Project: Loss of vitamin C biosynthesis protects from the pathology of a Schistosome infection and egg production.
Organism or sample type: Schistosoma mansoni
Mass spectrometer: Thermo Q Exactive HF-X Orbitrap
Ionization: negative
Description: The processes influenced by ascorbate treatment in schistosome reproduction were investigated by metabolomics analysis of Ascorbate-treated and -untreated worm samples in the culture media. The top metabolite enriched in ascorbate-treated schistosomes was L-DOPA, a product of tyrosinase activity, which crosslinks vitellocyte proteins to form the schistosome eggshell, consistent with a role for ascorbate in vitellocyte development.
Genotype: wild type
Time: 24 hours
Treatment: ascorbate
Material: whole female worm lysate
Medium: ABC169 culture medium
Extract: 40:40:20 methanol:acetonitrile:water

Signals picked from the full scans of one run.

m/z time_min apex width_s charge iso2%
292.131 2.39 1.6e5 18 - -
327.810 2.39 1.6e5 10 - -
466.321 2.39 1.5e5 8 - -
229.145 2.39 1.5e5 10 - -
316.254 2.39 1.3e5 11 - -
253.145 2.41 1.9e6 22 - -
303.766 2.41 4.8e5 8 - -
314.729 2.41 3.4e5 6 - -
301.767 2.41 3.3e5 17 - -
136.991 2.41 2.9e5 6 - -
197.118 2.41 2.1e5 7 - -
293.080 2.41 1.6e5 6 - -
353.217 2.41 1.5e5 10 - -
183.013 2.41 1.4e5 18 - -
208.958 2.43 2.6e6 33 1 -
143.108 2.43 2.1e6 28 - -
120.035 2.43 7.6e5 7 - -
117.931 2.43 4.3e5 16 - -
372.167 2.43 3.7e5 32 - -
465.304 2.43 3.4e5 48 - -
722.513 2.43 3.1e5 19 - -
894.623 2.43 2.7e5 16 - -
372.197 2.43 2.0e5 15 - -
767.543 2.43 1.5e5 15 - -
120.996 2.43 1.3e5 7 - -
279.164 2.43 1.2e5 9 - -
114.913 2.45 2.0e6 9 - -
209.155 2.45 1.4e6 23 - -
114.929 2.45 5.0e5 9 - -
241.145 2.45 3.3e5 29 - -
307.065 2.45 1.5e5 11 - -
157.006 2.45 1.2e5 8 - -
214.833 2.47 2.7e6 8 - -
158.871 2.47 2.2e6 5 - -
151.903 2.47 1.8e6 5 - -
83.050 2.47 1.4e6 25 - -
114.939 2.47 1.3e6 12 - -
248.973 2.47 1.1e6 35 - -
216.830 2.47 1.0e6 7 - -
160.868 2.47 9.7e5 6 - -
223.799 2.47 7.6e5 7 - -
151.902 2.47 7.3e5 6 - -
182.915 2.47 7.1e5 34 - -
85.004 2.47 6.7e5 36 - -
153.900 2.47 6.3e5 8 - -
221.801 2.47 5.3e5 7 - -
114.943 2.47 4.5e5 9 - -
122.025 2.47 3.5e5 8 - -
225.796 2.47 3.3e5 6 - -
184.914 2.47 2.9e5 6 - -
211.915 2.47 2.7e5 34 - -
130.933 2.47 2.2e5 35 - -
229.181 2.47 2.1e5 19 - -
273.127 2.49 4.4e5 20 - -
174.953 2.49 4.1e5 25 - -
189.945 2.49 2.5e5 31 - -
191.943 2.49 1.3e5 15 - -
766.539 2.51 3.8e5 35 - -
88.933 2.51 2.4e5 29 - -
792.555 2.51 2.3e5 11 - -
916.608 2.51 1.4e5 7 - -
116.959 2.53 5.6e5 16 - -
149.947 2.53 1.7e5 15 - -
249.032 2.53 1.5e5 15 - -
309.171 2.55 8.7e5 27 - -
370.169 2.55 7.6e5 23 1 -
249.981 2.55 7.2e5 31 - -
182.905 2.55 5.1e5 39 - -
184.913 2.55 4.0e5 12 - -
236.096 2.55 3.6e5 39 - -
213.038 2.55 2.3e5 41 - -
244.965 2.55 1.6e5 22 - -
280.236 2.55 1.6e5 14 - -
77.875 2.55 1.2e5 9 - -
297.047 2.55 1.1e5 8 - -
209.916 2.56 6.2e5 33 - -
179.989 2.56 3.9e5 23 - -
103.959 2.56 2.5e5 25 - -
138.020 2.56 1.7e5 10 - -
255.237 2.60 1.2e6 8 - -
264.881 2.60 5.3e5 27 - -
262.882 2.60 5.2e5 26 - -
128.043 2.60 5.0e5 19 - -
345.282 2.60 3.5e5 7 - -
144.992 2.60 2.7e5 31 - -
285.207 2.60 2.1e5 16 - -
346.164 2.60 2.1e5 45 - -
459.327 2.60 2.0e5 48 - -
121.033 2.60 1.6e5 39 - -
103.957 2.62 2.3e6 48 - -
127.897 2.62 2.2e6 36 - -
207.865 2.62 2.1e6 17 - -
132.929 2.62 2.0e6 33 - -
294.800 2.62 1.1e6 8 - -
116.958 2.62 1.1e6 9 - -
115.933 2.62 1.1e6 27 - -
236.879 2.62 1.0e6 25 - -
112.986 2.62 1.0e6 12 - -
238.877 2.62 9.1e5 29 - -
259.109 2.62 8.5e5 12 - -
123.904 2.62 7.6e5 12 - -
292.802 2.62 6.8e5 9 - -
188.986 2.62 6.0e5 18 - -
217.014 2.62 5.6e5 7 - -
818.592 2.62 5.0e5 52 - -
215.165 2.62 4.6e5 11 - -
296.798 2.62 4.3e5 8 - -
759.566 2.62 3.4e5 7 1 -
225.077 2.62 2.8e5 12 - -
215.129 2.62 2.6e5 10 - -
123.928 2.62 2.5e5 32 - -
154.063 2.62 2.5e5 11 - -
240.876 2.62 2.4e5 7 - -
87.060 2.62 1.5e5 27 - -
185.118 2.64 1.6e6 11 - -
196.025 2.64 6.1e5 9 - -
277.123 2.64 5.5e5 9 - -
136.000 2.64 5.0e5 8 - -
197.049 2.64 3.5e5 14 - -
282.208 2.66 1.2e6 8 - -
213.964 2.66 1.1e6 11 - -
238.109 2.66 8.9e5 10 - -
278.115 2.66 7.1e5 8 - -
221.082 2.66 6.8e5 7 - -
308.187 2.66 3.5e5 11 - -
105.960 2.66 3.5e5 10 - -
457.365 2.66 3.4e5 6 - -
199.007 2.68 2.8e6 6 - -
215.093 2.68 2.1e6 5 - -
99.045 2.68 1.9e6 34 - -
181.992 2.68 1.6e6 6 - -
327.181 2.68 1.3e6 10 - -
159.103 2.68 1.2e6 6 - -
187.134 2.68 1.2e6 6 - -
608.394 2.68 1.2e6 6 1 -
429.334 2.68 1.2e6 5 - -
169.087 2.68 1.2e6 5 - -
167.071 2.68 1.1e6 9 - -
204.124 2.68 1.1e6 6 - -
201.113 2.68 1.0e6 6 - -
151.040 2.68 1.0e6 10 - -
79.957 2.68 1.0e6 5 - -
227.129 2.68 1.0e6 7 - -
343.140 2.68 9.5e5 6 - -
196.011 2.68 9.3e5 10 - -
213.054 2.68 9.2e5 6 - -
201.150 2.68 9.0e5 3 - -
154.087 2.68 8.8e5 3 - -
325.166 2.68 8.6e5 8 - -
247.109 2.68 8.2e5 5 - -
162.903 2.68 8.1e5 6 - -
153.092 2.68 7.6e5 6 - -
155.071 2.68 6.9e5 8 - -
183.103 2.68 6.7e5 7 - -
213.113 2.68 6.4e5 6 - -
602.346 2.68 6.0e5 6 - -
606.377 2.68 5.6e5 7 - -
179.071 2.68 5.2e5 10 - -
257.140 2.68 5.1e5 3 - -
117.035 2.68 5.0e5 7 - -
189.113 2.68 4.6e5 7 - -
225.113 2.68 4.4e5 8 - -
610.409 2.68 4.2e5 6 - -
211.061 2.68 4.1e5 9 - -
183.066 2.68 3.8e5 8 - -
498.290 2.68 3.8e5 6 - -
209.095 2.68 3.5e5 6 - -
229.144 2.68 3.4e5 9 - -
168.981 2.68 3.3e5 9 - -
111.045 2.68 3.1e5 17 - -
181.087 2.68 2.8e5 8 - -
141.019 2.68 2.7e5 7 - -
131.071 2.70 2.9e6 7 - -
315.082 2.70 2.6e6 5 - -
233.030 2.70 2.5e6 5 - -
279.081 2.70 2.4e6 5 - -
401.302 2.70 2.2e6 6 1 -
133.992 2.70 2.1e6 6 - -
261.128 2.70 2.1e6 6 - -
580.362 2.70 2.0e6 7 1 -
121.041 2.70 2.0e6 5 - -
153.056 2.70 2.0e6 5 - -
193.051 2.70 1.9e6 7 - -
309.062 2.70 1.9e6 3 - -
134.036 2.70 1.8e6 5 - -
179.035 2.70 1.8e6 5 - -
229.156 2.70 1.6e6 6 - -
188.952 2.70 1.6e6 5 - -
151.076 2.70 1.6e6 6 - -
184.002 2.70 1.6e6 6 - -
857.519 2.70 1.5e6 6 1 -
256.086 2.70 1.5e6 5 - -
307.112 2.70 1.4e6 6 - -
140.952 2.70 1.4e6 7 - -
332.174 2.70 1.3e6 11 2 -
173.082 2.70 1.3e6 6 - -
95.025 2.70 1.3e6 5 - -
141.092 2.70 1.3e6 7 - -
269.104 2.70 1.2e6 6 - -
172.061 2.70 1.2e6 3 - -
495.746 2.70 1.2e6 3 - -
861.550 2.70 1.1e6 6 1 -
159.066 2.70 1.1e6 9 - -
883.534 2.70 1.1e6 5 1 -
519.149 2.70 1.0e6 7 - -
225.412 2.70 9.3e5 6 - -
281.060 2.70 9.0e5 5 - -
223.978 2.70 8.8e5 5 - -
96.960 2.70 8.2e5 10 - -
263.140 2.70 8.1e5 6 - -
203.093 2.70 8.1e5 7 - -
203.129 2.70 7.8e5 7 - -
132.868 2.70 7.6e5 8 - -
299.114 2.70 7.4e5 6 - -
492.346 2.70 7.1e5 7 - -
161.061 2.70 6.9e5 3 - -
909.550 2.70 6.9e5 5 - -
164.035 2.70 6.3e5 6 - -
197.082 2.70 6.1e5 3 - -
93.035 2.70 6.0e5 6 - -
201.077 2.70 5.7e5 9 - -
117.019 2.70 5.6e5 53 - -
157.051 2.70 5.3e5 45 - -
237.125 2.70 5.1e5 9 - -
234.064 2.70 5.1e5 6 - -
530.302 2.70 4.9e5 7 - -
110.025 2.70 4.9e5 7 - -
578.346 2.70 4.9e5 5 - -
217.108 2.70 4.3e5 6 - -
227.093 2.70 4.3e5 7 - -
568.362 2.70 4.0e5 6 - -
566.383 2.70 3.7e5 6 - -
534.356 2.70 3.5e5 10 - -
911.565 2.70 3.3e5 5 - -
276.112 2.70 3.3e5 6 - -
141.056 2.70 3.3e5 14 - -
628.362 2.70 3.0e5 5 - -
630.378 2.72 2.6e6 5 1 -
107.050 2.72 1.9e6 6 - -
497.167 2.72 1.8e6 6 - -
658.409 2.72 1.4e6 6 - -
450.299 2.72 1.3e6 6 - -
504.310 2.72 1.2e6 6 - -
526.294 2.72 1.1e6 5 - -
462.177 2.72 1.0e6 6 1 -
242.070 2.72 9.6e5 7 - -
247.072 2.72 8.3e5 6 - -
254.080 2.72 7.7e5 6 - -
159.030 2.72 7.2e5 10 - -
408.252 2.72 7.0e5 5 - -
656.394 2.72 6.7e5 3 - -
226.120 2.72 6.2e5 5 - -
91.055 2.72 5.7e5 6 - -
494.325 2.72 5.5e5 9 - -
177.040 2.72 5.4e5 5 - -
341.281 2.72 5.1e5 6 - -
192.067 2.72 4.9e5 71 - -
163.040 2.72 4.3e5 5 - -
175.061 2.72 3.9e5 10 - -
300.492 2.72 3.2e5 10 - -
619.289 2.73 2.9e6 6 1 -
478.294 2.73 2.8e6 6 1 -
386.146 2.73 2.8e6 7 1 -
838.561 2.73 2.6e6 6 1 -
149.024 2.73 2.1e6 11 - -
810.530 2.73 1.6e6 6 1 -
836.546 2.73 1.5e6 6 1 -
625.336 2.73 1.5e6 6 1 -
597.305 2.73 1.2e6 6 1 -
834.530 2.73 1.0e6 6 1 -
466.330 2.73 1.0e6 6 - -
647.321 2.73 1.0e6 5 1 -
275.104 2.73 9.8e5 5 - -
422.268 2.73 9.7e5 5 - -
438.299 2.73 9.4e5 6 - -
409.236 2.73 9.4e5 7 - -
206.082 2.73 7.8e5 8 - -
556.326 2.73 7.4e5 5 - -
362.101 2.73 7.3e5 6 - -
437.268 2.73 6.9e5 7 - -
623.321 2.73 6.4e5 6 - -
261.088 2.73 5.3e5 7 - -
435.252 2.73 5.1e5 14 - -
584.357 2.73 5.1e5 7 - -
532.341 2.73 4.7e5 7 - -
820.550 2.73 4.0e5 9 - -
97.066 2.73 3.8e5 9 - -
78.959 2.73 3.6e5 5 - -
164.072 2.73 3.6e5 12 - -
148.015 2.73 3.1e5 9 - -
818.535 2.73 3.0e5 6 - -
463.283 2.73 2.8e5 7 - -
163.061 2.73 2.7e5 24 - -
173.093 2.73 2.5e5 35 - -
169.051 2.73 2.4e5 11 - -
243.078 2.75 1.1e6 6 - -
147.066 2.75 4.9e5 23 - -
122.024 2.75 3.4e5 14 - -
540.366 2.75 3.2e5 5 - -
247.032 2.75 2.7e5 10 - -
179.056 2.75 2.7e5 19 - -
125.035 2.77 7.4e5 8 - -
96.977 2.77 4.8e5 10 - -
818.592 2.77 2.4e5 39 - -
187.061 2.77 2.3e5 7 - -
121.033 2.77 1.5e5 12 - -
172.958 2.83 2.8e6 34 - -
132.868 2.83 1.5e6 5 - -
119.071 2.83 4.6e5 12 - -
196.065 2.83 4.2e5 34 - -
248.154 2.83 2.9e5 11 - -
136.991 2.83 2.8e5 20 - -
109.942 2.83 2.6e5 34 - -
285.271 2.83 2.3e5 15 - -
132.038 2.83 2.1e5 19 - -
144.992 2.83 2.1e5 35 - -
866.591 2.83 2.1e5 9 - -
255.309 2.83 2.0e5 34 - -
282.252 2.83 1.9e5 19 - -
614.246 2.83 1.9e5 8 - -
309.280 2.83 1.9e5 10 - -
96.985 2.83 1.8e5 11 - -
244.130 2.83 1.7e5 33 - -
457.236 2.83 1.6e5 9 - -
135.942 2.83 1.3e5 6 - -
816.576 2.83 1.3e5 12 - -
221.155 2.83 1.3e5 11 - -
179.092 2.85 4.9e5 17 - -
212.075 2.85 2.6e5 88 - -
100.012 2.85 2.5e5 45 - -
153.067 2.85 1.9e5 10 - -
161.046 2.85 1.5e5 14 - -
224.104 2.85 1.2e5 6 - -
175.098 2.85 1.1e5 14 - -
916.607 2.87 1.3e5 23 - -
234.108 2.89 5.6e5 14 - -
249.136 2.89 4.8e5 11 - -
94.964 2.89 3.7e5 10 - -
200.039 2.89 2.2e5 19 - -
168.050 2.89 2.0e5 20 - -
71.014 2.89 1.9e5 40 - -
127.015 2.89 1.8e5 50 - -
165.041 2.89 1.6e5 37 - -
199.073 2.89 1.6e5 11 - -
145.068 2.89 1.2e5 6 - -
129.029 2.89 1.1e5 14 - -
126.020 2.89 1.1e5 12 - -
151.903 2.89 9.5e4 10 - -
137.940 2.90 3.0e6 41 - -
76.970 2.90 2.5e6 40 - -
218.103 2.90 2.0e6 40 - -
187.109 2.90 8.2e5 7 - -
154.947 2.90 7.8e5 11 - -
178.051 2.90 6.2e5 47 - -
309.171 2.90 5.6e5 26 - -
173.045 2.90 5.5e5 43 - -
215.982 2.90 5.1e5 11 - -
199.038 2.90 4.4e5 40 - -
231.135 2.90 4.0e5 28 - -
184.984 2.90 2.8e5 32 - -
162.982 2.90 2.7e5 126 - -
342.146 2.90 2.6e5 25 - -
203.104 2.90 2.5e5 33 - -
289.070 2.90 2.5e5 30 - -
248.114 2.90 1.9e5 10 - -
586.344 2.90 1.7e5 8 - -
465.304 2.90 1.7e5 37 - -
132.929 2.90 1.6e5 8 - -
138.941 2.90 1.6e5 19 - -
211.028 2.90 1.5e5 15 - -
117.032 2.90 1.3e5 15 - -
237.092 2.92 5.9e5 22 - -
841.580 2.92 3.0e5 11 - -
201.125 2.92 2.9e5 31 - -
118.051 2.92 1.5e5 22 - -
894.623 2.92 1.5e5 12 - -
156.998 2.94 2.9e5 18 - -
167.020 2.94 2.6e5 28 - -
271.105 2.94 2.3e5 15 - -
185.155 2.94 2.1e5 27 - -
225.088 2.94 2.1e5 22 - -
194.046 2.94 1.2e5 18 - -
166.051 2.96 1.5e6 16 - -
135.057 2.96 2.5e5 25 - -
138.056 2.96 2.0e5 27 - -
255.225 2.96 2.0e5 12 - -
95.025 2.96 1.8e5 11 - -
157.006 2.96 1.5e5 28 - -
213.077 2.96 1.2e5 14 - -
77.970 2.96 1.1e5 7 - -
105.019 2.98 1.5e5 7 - -
136.078 3.00 1.7e5 23 - -
148.015 3.00 1.4e5 6 - -
155.037 3.00 1.2e5 18 - -
152.986 3.02 6.6e5 20 - -
299.027 3.02 3.3e5 11 - -
94.998 3.02 3.0e5 20 - -
246.057 3.02 1.6e5 33 - -
227.165 3.02 1.2e5 9 - -
126.017 3.04 8.9e5 92 - -
